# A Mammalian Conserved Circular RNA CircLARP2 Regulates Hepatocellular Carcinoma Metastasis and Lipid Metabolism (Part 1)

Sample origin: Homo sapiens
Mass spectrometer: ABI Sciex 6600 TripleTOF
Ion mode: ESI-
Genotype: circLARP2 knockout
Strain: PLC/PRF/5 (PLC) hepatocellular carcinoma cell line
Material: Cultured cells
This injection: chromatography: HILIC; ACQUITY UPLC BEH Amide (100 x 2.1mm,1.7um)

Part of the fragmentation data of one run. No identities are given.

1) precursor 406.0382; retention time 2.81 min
59.0168 / 19
94.9208 / 19
107.0373 / 38
113.0238 / 38
113.0597 / 19
134.0462 / 999
135.0404 / 19
137.0843 / 19
147.0461 / 38
157.0349 / 98
181.0868 / 19
189.0556 / 19
261.0743 / 315
269.2426 / 19
270.1055 / 38
271.0624 / 19
271.0971 / 250
370.0461 / 19

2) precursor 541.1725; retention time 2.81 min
134.0479 / 999
135.0535 / 34
271.0648 / 347
281.2474 / 76
405.1223 / 15
406.1155 / 454
407.1158 / 20
541.1701 / 397

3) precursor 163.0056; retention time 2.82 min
118.9831 / 666
163.0070 / 999

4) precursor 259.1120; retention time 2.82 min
41.9978 / 200
42.9990 / 200
74.0278 / 999
111.0502 / 200
118.9769 / 200
181.1321 / 200
214.9154 / 200

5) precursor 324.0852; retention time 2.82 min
46.9935 / 500
59.0158 / 999
127.0835 / 500
163.9880 / 500

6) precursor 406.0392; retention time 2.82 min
91.0579 / 109
125.0703 / 109
134.0495 / 543
157.0243 / 109
157.0666 / 109
169.0960 / 109
181.0868 / 109
229.1384 / 217
235.0034 / 109
270.1055 / 109
271.0578 / 109
271.1041 / 999
273.0835 / 109
306.0550 / 109
351.0431 / 109
362.1527 / 109
362.2356 / 109
370.0597 / 217

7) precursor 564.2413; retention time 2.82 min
45.0009 / 196
101.0243 / 65
134.0430 / 65
140.0051 / 65
242.0125 / 65
242.0387 / 131
271.1041 / 65
281.2451 / 999
284.7553 / 65
339.1951 / 65
429.1430 / 65
490.3263 / 131
504.2573 / 65
506.2819 / 595

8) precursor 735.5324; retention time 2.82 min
168.0343 / 17
281.2474 / 84
506.2661 / 33
506.2850 / 50
564.2300 / 50
564.2500 / 17
661.5117 / 33
676.4266 / 17
683.3586 / 17
685.5201 / 999
686.4659 / 17
686.5212 / 84

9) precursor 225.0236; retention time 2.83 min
43.0036 / 400
76.9725 / 165
83.0151 / 33
92.9285 / 66
94.9824 / 165
99.0288 / 66
102.9713 / 33
111.0295 / 33
118.9846 / 33
120.9778 / 132
126.9869 / 33
129.0409 / 392
144.9967 / 99
160.9950 / 342
163.0124 / 999
164.0204 / 33
207.0134 / 165

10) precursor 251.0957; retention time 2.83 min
43.0008 / 146
59.0125 / 35
59.0168 / 17
61.0099 / 52
71.0161 / 35
76.9701 / 17
83.0151 / 17
85.0114 / 70
85.0321 / 52
89.0167 / 17
89.0260 / 35
94.9838 / 52
99.0274 / 52
101.0243 / 52
111.0235 / 17
120.9809 / 35
121.0504 / 17
128.0341 / 17
129.0361 / 999
131.0487 / 87
134.0300 / 17
147.0495 / 758
160.9879 / 17
160.9986 / 17
163.0034 / 52
207.0114 / 17
233.0795 / 35

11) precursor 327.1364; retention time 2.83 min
42.0024 / 80
57.0378 / 121
59.0168 / 40
74.0254 / 161
85.0075 / 40
91.0539 / 80
98.0232 / 80
107.0344 / 40
111.0532 / 40
123.0529 / 40
125.0750 / 40
129.0345 / 40
134.0462 / 999
135.0503 / 469
147.0461 / 80
147.0547 / 40
189.0633 / 80
229.1214 / 80
229.1320 / 121
229.1405 / 40
267.0934 / 80
281.1533 / 40
293.1460 / 40
307.0786 / 40

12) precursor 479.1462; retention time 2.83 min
44.9981 / 44
78.9576 / 22
91.0553 / 22
98.0260 / 44
115.0525 / 22
134.0446 / 44
142.0592 / 44
189.1020 / 44
214.0327 / 22
227.2069 / 22
229.1299 / 111
233.0860 / 22
253.2131 / 66
254.2203 / 111
255.2272 / 89
260.0764 / 22
282.2475 / 66
283.2588 / 111
303.2298 / 22
343.0907 / 22
344.0961 / 999
345.0820 / 22
479.1492 / 161

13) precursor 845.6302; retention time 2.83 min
279.2363 / 44
504.3110 / 11
770.5660 / 11
771.5532 / 22
771.5844 / 11
771.6078 / 22
793.0979 / 11
793.1612 / 11
793.6085 / 33
794.7133 / 11
795.5493 / 11
795.6285 / 999
796.6197 / 57
798.0759 / 11
800.0579 / 11
845.6200 / 85

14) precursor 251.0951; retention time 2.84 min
43.0018 / 203
59.0104 / 38
61.0132 / 76
71.0149 / 76
83.0190 / 38
85.0114 / 76
85.0334 / 76
89.0273 / 38
99.0218 / 114
101.0215 / 38
128.0389 / 38
129.0377 / 999
130.0565 / 38
131.0535 / 152
147.0495 / 885
233.0881 / 114
240.8990 / 76
241.0822 / 38
241.2764 / 38
244.2056 / 38
245.0341 / 38
245.3047 / 38

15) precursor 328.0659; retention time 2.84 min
72.9989 / 250
94.9249 / 500
129.0361 / 999
131.0503 / 500
134.0479 / 500
135.0405 / 250
140.9744 / 250
142.9701 / 250
147.0461 / 999
154.9535 / 500
160.0550 / 250
164.0708 / 250
176.0771 / 250

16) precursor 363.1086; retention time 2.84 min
57.0367 / 250
59.0179 / 500
74.0266 / 500
79.9571 / 250
94.9797 / 250
95.9820 / 250
111.0532 / 250
113.0268 / 500
125.0735 / 250
134.0479 / 500
156.0329 / 250
157.0314 / 250
199.0393 / 250
228.0464 / 500
228.0656 / 500
229.0470 / 250
281.1485 / 250
293.1484 / 999
345.0350 / 250

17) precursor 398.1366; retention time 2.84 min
41.9978 / 22
79.9584 / 43
82.0284 / 65
97.0407 / 22
98.0274 / 108
120.9731 / 22
124.0384 / 43
134.0479 / 183
135.0454 / 22
195.0707 / 22
237.2230 / 43
243.0826 / 22
262.0880 / 43
263.0762 / 22
263.0876 / 22
273.0905 / 22
283.2304 / 22
288.0727 / 22
352.0364 / 999
352.2184 / 22
353.0310 / 108

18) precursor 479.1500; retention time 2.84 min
44.9972 / 37
134.0414 / 110
135.0486 / 37
142.0676 / 37
214.0244 / 37
224.0747 / 37
237.2165 / 37
254.2248 / 147
255.2362 / 184
282.2475 / 37
282.2593 / 37
283.2328 / 37
283.2588 / 37
342.9918 / 37
343.0985 / 37
344.0909 / 999
345.1029 / 74
352.0470 / 300

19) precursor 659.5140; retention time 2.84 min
78.9589 / 10
142.0626 / 10
168.0416 / 31
254.2225 / 10
255.2339 / 10
282.2499 / 10
344.0856 / 51
344.1143 / 21
352.0417 / 21
479.1492 / 21
624.3233 / 10
657.4235 / 10
659.5184 / 999

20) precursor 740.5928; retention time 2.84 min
78.9564 / 13
165.0243 / 13
168.0379 / 27
253.2042 / 13
279.2340 / 40
281.2451 / 13
305.2444 / 13
659.5112 / 468
659.5544 / 13
660.4966 / 27
681.4610 / 27
681.4794 / 13
687.5120 / 27
687.5341 / 13
688.3707 / 13
688.3929 / 13
688.5440 / 944
689.4956 / 13
689.5510 / 233
690.4368 / 13
690.5513 / 999
691.0646 / 13
691.2272 / 13
691.5671 / 88
691.6040 / 13
740.5838 / 27

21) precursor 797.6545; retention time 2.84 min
78.9614 / 9
92.9285 / 40
94.9235 / 52
168.0452 / 13
281.2522 / 9
688.5514 / 84
689.5583 / 30
689.5879 / 13
690.5439 / 78
691.5671 / 9
740.5341 / 9
740.5494 / 9
741.5745 / 9
745.5172 / 9
745.5440 / 13
745.5747 / 13
747.5020 / 9
761.4504 / 9
795.1094 / 9
795.1371 / 9
797.6472 / 999

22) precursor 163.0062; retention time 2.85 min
60.9770 / 999
118.9846 / 999
133.0038 / 500

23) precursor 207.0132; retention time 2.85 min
42.9990 / 749
72.9953 / 250
76.9725 / 250
116.0539 / 500
120.9762 / 500
128.0484 / 999
130.0645 / 500
135.0421 / 250
136.0531 / 999
142.0642 / 999
147.9984 / 250
158.0579 / 500
160.9861 / 250

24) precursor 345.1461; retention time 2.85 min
42.0015 / 208
43.0008 / 69
74.0217 / 277
78.9177 / 69
91.0579 / 139
94.9263 / 69
98.0274 / 139
111.0961 / 139
115.0555 / 139
134.0446 / 999
137.0679 / 139
156.0311 / 69
164.1086 / 69
166.1218 / 139
178.1190 / 208
192.1010 / 69
207.1388 / 69
229.1299 / 277
230.1413 / 69
233.0881 / 208
233.1010 / 139
235.1392 / 277
267.1669 / 69
273.1207 / 69
279.1400 / 69
299.1549 / 139
299.1646 / 139

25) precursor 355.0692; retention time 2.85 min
42.0033 / 47
42.9999 / 189
81.9559 / 47
91.0539 / 47
93.0329 / 47
129.0345 / 94
134.0430 / 47
144.9916 / 47
147.0478 / 740
148.0480 / 47
160.9843 / 47
163.0106 / 999
163.9988 / 47
173.0473 / 47
187.0593 / 47
207.0134 / 788
229.1214 / 47
229.1448 / 47
235.1413 / 47
259.0712 / 47
299.1476 / 47
319.0490 / 94
336.9784 / 47
337.0351 / 47
345.2177 / 47

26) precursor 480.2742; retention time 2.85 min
44.9991 / 31
78.9501 / 31
128.0277 / 31
140.0101 / 93
157.0226 / 31
196.0394 / 62
214.0429 / 31
224.0663 / 31
242.0737 / 31
253.2198 / 93
255.2362 / 999
256.2294 / 124
256.2384 / 31
261.0721 / 31
283.2517 / 31
283.2706 / 62
344.0726 / 31
344.0830 / 31
345.1003 / 124
346.0876 / 31
393.2055 / 31
402.2624 / 62

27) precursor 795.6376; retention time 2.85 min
92.9285 / 314
122.9890 / 27
168.0361 / 27
281.2428 / 27
402.2652 / 27
680.4489 / 27
687.5378 / 763
687.6004 / 54
688.5403 / 266
689.5620 / 999
690.5291 / 55
690.5475 / 55
739.4828 / 27
739.5249 / 55
739.5440 / 27
739.5746 / 27
740.5225 / 27
743.6038 / 55
744.5084 / 27
744.5468 / 82
745.5554 / 109
745.5746 / 55
746.5648 / 55
793.1295 / 27

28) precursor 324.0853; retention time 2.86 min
111.0161 / 500
127.0930 / 999
146.0476 / 500
148.0412 / 500
187.0882 / 500
200.0377 / 500
280.0681 / 500

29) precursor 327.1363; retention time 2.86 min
42.0024 / 118
57.0314 / 355
59.0158 / 118
74.0266 / 473
87.0536 / 118
111.0546 / 355
123.0560 / 118
127.0882 / 118
134.0462 / 591
135.0470 / 999
148.0360 / 118
160.9683 / 118
191.1207 / 236
252.0629 / 118
281.1367 / 118

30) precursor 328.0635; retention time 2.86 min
41.9987 / 666
42.0015 / 333
42.9999 / 666
57.0346 / 333
61.9895 / 666
74.0241 / 666
94.9235 / 333
134.0511 / 999
135.0519 / 999
147.0444 / 333
154.9430 / 999
154.9500 / 333
163.0321 / 333
164.0762 / 666
176.0696 / 333
281.1532 / 333
294.1573 / 333
309.9786 / 333
309.9959 / 666

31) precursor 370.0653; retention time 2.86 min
42.9981 / 999
74.0084 / 500
74.0217 / 500
134.0479 / 999
212.0658 / 500
229.1299 / 999
229.1384 / 500
233.0881 / 500

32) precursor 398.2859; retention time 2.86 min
79.9584 / 81
80.9642 / 27
82.0284 / 27
96.0095 / 27
98.0260 / 108
98.0594 / 27
99.0064 / 27
124.0431 / 108
134.0365 / 27
134.0527 / 54
135.0519 / 54
136.0547 / 27
218.0538 / 27
237.2252 / 54
263.0944 / 54
272.0767 / 27
283.2422 / 27
287.0767 / 27
321.1532 / 27
351.0247 / 27
352.0390 / 999
353.0469 / 135
353.1525 / 54

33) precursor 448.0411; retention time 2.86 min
79.9584 / 142
107.0271 / 142
134.0462 / 999
135.0486 / 142
212.1006 / 142
294.9676 / 425
352.0364 / 567
353.0495 / 142
361.1106 / 142
410.2034 / 142
430.0139 / 283
430.0517 / 142

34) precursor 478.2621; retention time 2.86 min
44.9972 / 62
78.9576 / 31
134.0446 / 62
135.0486 / 31
140.0067 / 62
140.0150 / 31
186.0517 / 31
242.0343 / 31
253.2198 / 999
254.2135 / 31
265.0993 / 31
281.2475 / 423
282.2546 / 31
283.2564 / 31
343.0933 / 262
344.0830 / 290
344.1117 / 177
352.0390 / 31

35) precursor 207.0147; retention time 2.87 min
43.0027 / 999
65.0114 / 333
102.9671 / 333
136.0499 / 333
160.9915 / 333

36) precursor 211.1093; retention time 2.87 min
78.9589 / 106
92.9313 / 319
94.9222 / 106
130.0901 / 999
207.1429 / 106

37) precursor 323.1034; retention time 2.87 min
42.9953 / 150
78.9576 / 150
85.0282 / 150
87.0091 / 150
91.0539 / 300
98.0177 / 150
111.0162 / 300
115.0164 / 150
127.0835 / 999
129.0378 / 300
137.0695 / 300
147.0530 / 300
151.0223 / 150
189.0537 / 150
217.0528 / 150
229.1321 / 300
245.1199 / 150
261.0609 / 150
261.0768 / 300
265.1429 / 150
323.1027 / 150

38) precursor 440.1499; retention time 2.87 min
74.0193 / 173
134.0447 / 520
136.0515 / 173
147.0445 / 347
266.9810 / 347
292.0765 / 173
305.0899 / 999
329.2337 / 347
347.2415 / 520
403.9891 / 173
404.0089 / 173
405.0263 / 347
422.0326 / 347
423.0175 / 347

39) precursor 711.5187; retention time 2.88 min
168.0398 / 57
659.4608 / 57
659.5041 / 999
660.5149 / 113
661.4866 / 280
661.5228 / 991
661.5698 / 225
662.4845 / 57
662.5279 / 113
673.1892 / 57
673.4736 / 112
673.5137 / 902
674.5242 / 113
711.5114 / 113

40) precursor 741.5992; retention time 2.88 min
253.2199 / 41
281.2311 / 82
281.2452 / 123
478.2701 / 41
659.5114 / 123
660.4138 / 41
661.4686 / 41
661.5228 / 325
662.5098 / 41
673.5137 / 164
673.5466 / 82
674.5425 / 41
689.5474 / 999
690.5515 / 123
691.5118 / 123
691.5488 / 164
691.5709 / 205
692.5838 / 41

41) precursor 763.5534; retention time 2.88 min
168.0507 / 23
281.2523 / 46
659.5077 / 23
661.4830 / 23
661.5264 / 23
673.4955 / 23
673.5429 / 46
687.3832 / 23
687.5195 / 23
687.5527 / 46
688.5479 / 46
689.5548 / 530
690.5515 / 91
690.5810 / 23
691.5377 / 46
691.5672 / 69
704.5384 / 23
713.5668 / 999
714.5506 / 69
714.6107 / 23
725.3712 / 23
741.5211 / 23
741.5441 / 23
741.5785 / 91
742.5316 / 121
742.5584 / 91
742.5891 / 46
763.5613 / 69

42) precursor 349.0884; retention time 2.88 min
71.0149 / 999
80.9174 / 999
133.0282 / 999
171.0458 / 999
312.9868 / 999

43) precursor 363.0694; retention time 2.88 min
41.9996 / 333
43.0027 / 666
44.9962 / 333
74.0230 / 333
94.9811 / 333
111.0561 / 333
122.9984 / 333
127.0218 / 333
131.0326 / 333
134.0479 / 999
156.0382 / 666
157.0209 / 333
175.0383 / 666
185.0202 / 333
199.0354 / 333
204.9907 / 333
215.0329 / 333
228.0486 / 333
228.1972 / 333
229.0428 / 333
241.0626 / 333
245.0430 / 999
245.0540 / 333
281.1321 / 333
293.1413 / 333
303.0562 / 333
317.0569 / 333
345.0403 / 666

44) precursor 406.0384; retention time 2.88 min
74.0290 / 333
134.0430 / 999
157.0297 / 333
232.9209 / 333
238.0158 / 333
271.0949 / 666
291.1935 / 333
308.2173 / 333
369.9625 / 333
370.9632 / 666

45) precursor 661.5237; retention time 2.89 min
134.0430 / 41
168.0453 / 41
196.0316 / 21
283.2423 / 41
284.2388 / 21
327.2303 / 82
328.2401 / 21
450.2975 / 21
524.2773 / 41
524.2966 / 21
626.1364 / 41
644.1644 / 21
659.4500 / 21
661.5156 / 999

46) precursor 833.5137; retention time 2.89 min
128.8957 / 44
130.8943 / 88
144.8665 / 22
168.0434 / 22
323.0295 / 22
661.4686 / 22
661.5192 / 395
661.5445 / 187
673.4736 / 44
721.3842 / 88
721.4068 / 22
723.3782 / 22
723.4047 / 44
733.3821 / 44
746.4691 / 22
747.4830 / 66
751.3835 / 135
751.4412 / 44
752.3968 / 44
753.3838 / 66
781.4675 / 22
781.6011 / 44
783.4524 / 22
783.6019 / 110
783.6412 / 217
784.5776 / 22
784.6288 / 22
833.5119 / 999

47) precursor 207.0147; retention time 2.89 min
43.0000 / 999
136.0548 / 500
144.9934 / 500

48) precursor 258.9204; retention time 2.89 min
42.9990 / 500
74.0242 / 500
145.0290 / 250
196.9003 / 749
213.1210 / 250
214.9094 / 749
240.9013 / 250
240.9144 / 999

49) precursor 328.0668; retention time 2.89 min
42.0051 / 500
42.9981 / 500
57.0336 / 500
59.0115 / 500
74.0206 / 500
92.9313 / 500
123.0967 / 500
134.0431 / 500
154.9467 / 999
258.9290 / 500
309.9887 / 999

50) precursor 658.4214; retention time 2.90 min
134.0366 / 16
284.3550 / 16
480.2883 / 32
496.7322 / 32
498.2867 / 999
499.2846 / 100
658.4223 / 116

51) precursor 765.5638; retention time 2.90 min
281.2430 / 32
303.2276 / 32
689.5441 / 16
691.5306 / 16
691.5565 / 16
713.2969 / 16
713.5596 / 345
714.5359 / 16
714.5584 / 72
714.5772 / 16
715.4714 / 24
715.5692 / 999
716.5092 / 40
716.5656 / 66
